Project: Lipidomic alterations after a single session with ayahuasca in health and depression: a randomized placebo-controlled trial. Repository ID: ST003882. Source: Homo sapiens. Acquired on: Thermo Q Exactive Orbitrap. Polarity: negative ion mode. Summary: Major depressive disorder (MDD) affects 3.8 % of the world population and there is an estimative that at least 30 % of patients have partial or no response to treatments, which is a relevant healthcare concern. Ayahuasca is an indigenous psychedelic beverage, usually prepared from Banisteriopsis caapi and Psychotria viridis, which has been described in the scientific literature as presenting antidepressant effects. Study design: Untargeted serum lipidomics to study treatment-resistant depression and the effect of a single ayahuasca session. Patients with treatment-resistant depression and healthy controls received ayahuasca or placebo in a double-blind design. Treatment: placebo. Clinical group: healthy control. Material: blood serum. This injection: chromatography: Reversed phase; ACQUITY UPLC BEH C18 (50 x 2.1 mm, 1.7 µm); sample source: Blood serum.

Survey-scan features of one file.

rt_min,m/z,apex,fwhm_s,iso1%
13.67,209.0043,1.1e5,7,-
13.68,141.0111,3.7e5,9,-
13.68,136.8629,3.7e5,4,-
13.68,125.9001,2.4e5,7,-
13.68,201.0158,2.0e5,11,-
13.68,423.1794,1.5e5,5,-
13.68,636.9749,1.2e5,7,-
13.68,127.8972,1.2e5,5,-
13.68,359.2077,1.1e5,5,-
13.68,283.1552,1.1e5,4,-
13.68,185.0277,9.0e4,6,-
13.69,312.1719,2.0e5,7,-
13.69,224.0231,1.6e5,10,-
13.69,606.9856,1.5e5,5,-
13.69,401.1815,9.6e4,9,-
13.69,473.2388,8.1e4,8,-
13.70,247.0135,2.1e5,10,-
13.70,230.0280,2.1e5,10,-
13.70,429.2489,1.5e5,7,-
13.72,202.9969,3.4e5,8,-
13.72,141.0121,3.1e5,7,-
13.72,159.0150,1.2e5,6,-
13.73,141.0227,3.3e5,7,-
13.73,327.1447,1.0e5,13,-
13.73,299.2225,1.0e5,13,-
13.73,270.2156,9.8e4,7,-
13.74,171.0273,1.5e5,8,-
13.74,140.9733,1.3e5,12,-
13.74,271.1914,7.3e4,12,-
13.75,216.9702,7.7e4,5,-
13.76,197.9631,4.5e5,4,-
13.76,159.9863,4.3e5,4,-
13.76,352.9171,3.3e5,5,-
13.76,358.9345,2.8e5,5,-
13.76,434.9201,2.3e5,5,-
13.76,213.0157,1.8e5,4,-
13.76,144.0277,1.5e5,4,-
13.76,516.9228,1.3e5,6,-
13.76,178.9506,1.2e5,4,-
13.76,194.9886,1.2e5,5,-
